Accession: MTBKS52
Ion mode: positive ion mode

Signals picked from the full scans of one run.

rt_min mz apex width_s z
17.70 612.544 4.1e1 4 -
17.70 685.619 3.2e1 2 -
17.70 242.925 2.8e1 3 -
17.70 610.456 2.6e1 3 -
17.70 1550.644 2.4e1 4 -
17.70 1518.658 2.3e1 6 -
17.70 975.817 2.2e1 6 -
17.70 1008.780 2.2e1 7 -
17.70 1315.721 2.1e1 3 -
17.70 492.433 1.8e1 5 -
17.70 780.858 1.6e1 6 -
17.71 1314.735 4.7e1 6 -
17.71 565.538 4.7e1 6 -
17.71 609.607 4.6e1 6 -
17.71 673.617 4.4e1 7 -
17.71 1074.743 3.8e1 8 -
17.71 659.607 3.8e1 5 -
17.71 666.818 3.6e1 6 -
17.71 1149.784 3.3e1 10 -
17.71 521.475 2.5e1 8 -
17.71 1482.635 2.2e1 4 -
17.71 1722.653 1.9e1 4 -
17.72 540.547 5.3e1 4 -
17.72 666.807 5.2e1 10 -
17.72 1081.804 5.1e1 7 -
17.72 1450.710 3.4e1 7 -
17.72 1007.742 2.9e1 8 -
17.72 1143.750 2.5e1 3 -
17.72 1075.728 1.9e1 4 -
17.72 102.091 1.8e1 7 -
17.72 1340.675 1.6e1 6 -
17.72 938.764 5.8e1 10 -
17.72 537.908 5.0e1 8 -
17.72 591.544 5.0e1 4 -
17.72 669.612 4.9e1 4 -
17.72 631.576 4.5e1 3 -
17.72 670.608 4.1e1 7 -
17.72 1285.769 2.9e1 6 -
17.72 758.720 2.8e1 6 -
17.72 841.790 2.8e1 7 -
17.72 871.755 2.6e1 8 -
17.72 1113.737 2.5e1 6 -
17.72 584.614 2.4e1 7 -
17.72 854.806 2.0e1 5 -
17.73 605.892 5.9e1 4 -
17.73 619.586 5.8e1 11 -
17.73 656.587 5.3e1 4 -
17.73 617.567 5.0e1 11 -
17.73 642.589 5.0e1 5 -
17.73 579.545 5.0e1 7 -
17.73 773.790 3.8e1 10 -
17.73 1142.721 3.7e1 6 -
17.73 771.826 3.4e1 6 -
17.73 508.480 2.9e1 5 -
17.73 523.497 2.9e1 7 -
17.73 542.553 2.9e1 5 -
17.73 1482.667 2.8e1 6 -
17.73 229.138 2.7e1 5 -
17.73 555.553 2.7e1 6 -
17.73 1353.721 2.2e1 4 -
17.73 598.826 2.0e1 7 -
17.74 643.582 5.0e1 7 -
17.74 700.656 4.9e1 6 -
17.74 571.482 2.9e1 3 -
17.74 537.513 2.8e1 8 -
17.75 619.575 5.5e1 7 -
17.75 401.934 5.2e1 15 -
17.75 1110.770 5.1e1 4 -
17.75 581.566 4.2e1 3 -
17.75 681.669 4.1e1 4 -
17.75 683.624 2.9e1 9 -
17.75 698.654 2.9e1 5 -
17.75 939.753 1.6e1 3 -
17.75 1082.818 1.3e1 5 -
17.76 581.575 5.6e1 4 -
17.76 702.675 5.5e1 6 -
17.76 647.605 5.3e1 9 -
17.76 645.595 4.9e1 9 -
17.76 637.623 4.9e1 5 -
17.76 548.505 4.8e1 11 -
17.76 598.603 4.2e1 5 -
17.76 547.485 2.9e1 5 -
17.76 498.496 2.6e1 3 -
17.76 570.593 2.5e1 5 -
17.76 1489.766 1.9e1 4 -
17.77 550.520 5.6e1 3 -
17.77 659.618 5.3e1 11 -
17.77 615.549 4.3e1 5 -
17.77 129.985 4.3e1 8 -
17.77 561.500 3.6e1 10 -
17.77 597.602 3.6e1 5 -
17.78 658.606 5.9e1 7 -
17.78 593.562 5.7e1 4 -
17.78 540.539 5.7e1 8 -
17.78 651.646 5.6e1 5 -
17.78 649.623 5.3e1 7 -
17.78 687.647 3.7e1 8 -
17.78 685.631 3.5e1 3 -
17.78 511.501 1.9e1 9 -
17.78 630.576 5.6e1 6 -
17.78 677.567 3.5e1 10 -
17.78 903.732 2.3e1 3 -
17.79 413.267 3.8e1 8 -
17.79 583.583 3.2e1 7 -
17.79 506.470 2.4e1 2 -
17.82 408.792 3.8e1 2 -
17.82 101.505 3.7e1 2 -
17.83 138.976 5.6e1 3 -
17.83 137.965 4.9e1 4 -
17.83 178.990 3.6e1 5 -
17.83 183.960 3.3e1 4 -
17.83 244.882 4.8e1 3 -
17.83 399.817 3.1e1 4 -
17.83 479.712 2.4e1 4 -
17.83 460.736 1.9e1 4 -
17.84 283.904 3.7e1 7 -
17.84 158.002 2.1e1 5 -
17.85 114.970 3.7e1 5 -
17.85 434.716 2.6e1 4 -
17.85 117.934 1.4e1 3 -
17.85 683.571 1.2e1 5 -
17.86 126.963 3.3e1 6 -
17.86 138.970 2.6e1 3 -
17.86 124.958 2.1e1 7 -
17.86 163.994 2.1e1 6 -
17.86 166.993 1.4e1 4 -
17.87 139.466 1.9e1 5 -
17.87 441.749 1.9e1 3 -
17.87 447.708 1.4e1 4 -
17.88 354.832 5.4e1 4 -
17.88 425.759 5.3e1 4 -
17.88 342.806 3.8e1 4 -
17.88 546.642 3.2e1 3 -
17.88 609.611 1.5e1 3 -
17.88 413.734 4.2e1 3 -
17.88 312.807 3.9e1 4 -
17.88 397.739 2.7e1 5 -
17.88 356.827 2.5e1 4 -
17.88 133.929 2.3e1 4 -
17.88 374.784 2.0e1 4 -
17.88 513.661 1.9e1 4 -
17.88 326.821 1.2e1 5 -
17.89 172.958 5.7e1 4 -
17.89 199.984 2.8e1 8 -
17.89 108.962 1.8e1 6 -
17.89 211.897 1.4e1 4 -
17.90 163.988 2.2e1 7 -
17.90 129.950 1.5e1 10 -
17.91 131.927 3.0e1 4 -
17.91 257.885 1.1e1 3 -
17.92 139.963 5.2e1 4 -
17.92 420.782 3.4e1 5 -
17.93 453.776 4.2e1 3 -
17.93 110.518 2.9e1 11 -
17.93 137.988 2.4e1 5 -
17.94 143.958 3.2e1 5 -
17.94 408.776 3.1e1 7 -
17.94 451.785 1.9e1 7 -
17.94 109.020 1.7e1 12 -
17.94 153.014 1.5e1 3 -
17.94 183.989 1.6e1 3 -
17.95 145.930 3.9e1 12 -
17.95 455.762 2.6e1 3 -
17.95 122.960 1.1e1 8 -
17.95 160.960 1.0e1 4 -
17.95 176.975 1.0e1 3 -
17.96 142.962 4.8e1 5 -
17.96 146.976 2.7e1 9 -
17.96 136.460 1.6e1 13 -
17.97 147.967 5.8e1 13 -
17.97 350.861 3.1e1 4 -
17.97 299.899 2.3e1 4 -
17.97 223.910 1.9e1 5 -
17.97 206.429 1.4e1 8 -
17.97 187.955 1.2e1 5 -
17.98 236.942 2.8e1 9 -
17.98 249.386 1.7e1 4 -
17.98 500.760 1.6e1 7 -
17.98 131.930 1.6e1 4 -
17.99 426.834 2.1e1 4 -
17.99 385.817 5.3e1 9 -
17.99 305.859 4.3e1 6 -
17.99 149.952 3.1e1 9 -
17.99 309.831 2.9e1 4 -
17.99 386.830 2.6e1 9 -
18.00 210.926 4.4e1 5 -
18.00 169.974 3.4e1 6 -
18.00 275.882 3.1e1 3 -
18.00 223.906 2.1e1 3 -
18.00 332.874 1.6e1 7 -
18.00 153.950 1.2e1 4 -
18.01 455.767 2.5e1 2 -
18.01 387.825 1.7e1 4 -
18.01 186.421 1.3e1 5 -
18.01 301.832 1.2e1 4 -
18.02 133.970 2.1e1 12 -
18.02 134.472 1.6e1 7 -
18.02 103.956 1.3e1 7 -
18.02 148.470 1.3e1 8 -
18.03 185.959 4.2e1 8 2
